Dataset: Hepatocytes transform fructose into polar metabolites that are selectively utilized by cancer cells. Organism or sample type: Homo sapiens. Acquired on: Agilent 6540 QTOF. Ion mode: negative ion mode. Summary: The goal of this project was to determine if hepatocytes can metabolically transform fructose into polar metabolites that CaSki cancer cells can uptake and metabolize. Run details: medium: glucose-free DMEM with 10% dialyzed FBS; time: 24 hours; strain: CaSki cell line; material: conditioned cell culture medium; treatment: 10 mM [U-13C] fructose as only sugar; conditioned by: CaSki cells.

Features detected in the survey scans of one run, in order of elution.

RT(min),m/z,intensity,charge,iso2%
5.24,208.861,7.4e2,-,-
5.24,300.750,7.3e2,-,-
5.24,199.174,6.9e2,-,-
5.26,185.079,1.7e3,-,-
5.26,125.036,1.2e3,-,-
5.26,149.004,8.6e2,-,-
5.26,91.021,8.5e2,-,-
5.26,259.939,6.3e2,-,-
5.26,488.966,5.8e2,-,-
5.26,170.996,5.7e2,-,-
5.28,135.945,1.4e3,-,-
5.28,257.944,1.0e3,-,-
5.28,138.863,7.4e2,-,-
5.28,181.040,6.2e2,-,-
5.29,133.015,1.2e3,-,-
5.29,332.161,8.6e2,-,-
5.29,338.975,6.3e2,-,-
5.29,336.977,6.3e2,-,-
5.29,176.913,5.7e2,-,-
5.29,450.615,5.5e2,-,-
5.31,154.089,1.1e3,-,-
5.31,388.973,7.3e2,-,-
5.31,300.756,6.7e2,-,-
5.31,738.587,6.2e2,-,-
5.33,164.017,1.2e3,-,-
5.33,131.958,7.5e2,-,-
5.34,220.053,1.6e3,-,-
5.34,736.592,1.3e3,-,-
5.34,299.972,1.2e3,-,-
5.34,180.992,9.7e2,-,-
5.34,198.953,7.8e2,-,-
5.36,490.975,1.0e3,-,-
5.36,224.826,9.5e2,-,-
5.36,176.845,8.8e2,-,-
5.36,438.972,8.0e2,-,-
5.36,95.064,7.3e2,-,-
5.36,227.207,6.7e2,-,-
5.38,273.103,1.6e3,-,-
5.38,332.157,8.4e2,-,-
5.38,199.071,7.1e2,-,-
